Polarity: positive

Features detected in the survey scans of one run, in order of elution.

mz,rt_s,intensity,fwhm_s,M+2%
112.962,564,1.8e1,4,-
111.982,565,3.4e1,2,-
409.184,565,4.1e0,7,-
132.966,565,2.0e0,4,-
131.942,565,4.1e0,4,-
102.032,566,8.1e0,4,-
129.952,566,5.1e0,5,-
427.858,566,3.0e0,4,-
157.997,567,1.1e1,5,-
112.519,567,1.0e1,5,-
174.979,567,3.0e0,5,-
698.230,567,2.0e0,7,-
110.520,567,8.1e0,4,-
114.080,567,7.1e0,2,-
468.294,567,6.1e0,4,-
337.287,567,6.1e0,4,-
129.041,567,5.1e0,4,-
186.006,567,4.1e0,4,-
101.001,568,3.8e0,4,-
130.971,568,6.3e1,16,-
113.015,568,1.4e1,4,-
201.011,568,5.1e0,5,-
101.017,568,4.1e0,6,-
139.989,569,2.7e1,5,-
112.963,569,1.2e1,3,-
100.010,569,8.1e0,6,-
102.510,569,4.1e0,4,-
383.250,569,2.0e0,6,-
256.918,569,7.1e0,4,-
103.954,569,2.0e0,4,-
143.970,570,2.6e1,3,-
145.969,570,1.0e1,4,-
176.966,570,7.1e0,4,-
153.978,570,1.3e1,5,-
314.296,570,4.1e0,3,-
289.892,570,3.0e0,9,-
159.992,571,1.0e1,4,-
115.970,572,2.4e1,8,-
112.017,572,7.0e1,4,-
184.983,572,1.7e1,5,-
102.027,572,6.1e0,6,-
137.966,572,5.0e0,4,-
269.227,573,2.5e1,6,-
111.522,573,2.3e1,12,-
246.879,574,5.1e0,5,-
468.289,574,5.1e0,4,-
150.459,574,4.1e0,5,-
415.208,574,3.0e0,4,-
552.676,574,3.0e0,3,-
186.963,574,6.0e1,4,-
110.525,574,8.1e0,4,-
182.983,575,2.9e1,3,-
330.263,575,8.1e0,5,-
186.965,575,6.2e1,4,-
110.020,576,4.5e1,25,-
180.000,576,4.1e0,8,-
660.410,576,2.0e0,4,-
117.965,576,1.6e1,4,-
337.263,576,5.1e0,8,-
100.958,576,5.1e0,5,-
109.518,576,4.1e0,4,-
1469.375,577,2.0e0,4,-
221.042,577,2.0e0,4,-
275.213,578,1.4e1,4,-
142.968,578,1.2e1,4,-
113.967,578,7.6e1,84,-
241.884,580,2.4e1,3,-
115.964,580,3.4e1,4,-
154.994,580,2.9e1,4,-
125.956,580,3.0e0,4,-
100.020,581,1.1e1,3,-
174.976,582,4.1e0,4,-
172.158,582,3.0e0,3,-
144.988,582,9.1e0,6,-
275.200,582,6.9e0,4,-
143.963,583,2.8e1,4,-
199.983,583,7.1e0,4,-
130.970,584,5.8e1,5,-
100.008,584,6.1e0,4,-
153.992,584,1.1e1,6,-
449.253,584,8.1e0,2,-
102.092,584,7.1e0,3,-
113.019,585,1.5e1,5,-
128.953,585,5.0e1,6,-
144.975,585,6.1e0,4,-
112.515,586,1.0e1,5,-
141.968,587,6.6e1,6,-
101.070,587,1.7e1,4,-
140.998,587,1.6e1,5,-
157.033,587,4.1e0,7,-
111.985,587,2.4e1,4,-
236.948,588,6.1e0,4,-
110.513,588,5.1e0,2,-
110.017,589,3.6e1,4,-
110.973,589,4.1e0,2,-
240.889,589,3.0e0,5,-
111.521,590,2.4e1,7,-
101.064,590,1.2e1,5,-
115.965,590,2.5e1,3,-
100.969,590,4.1e0,7,-
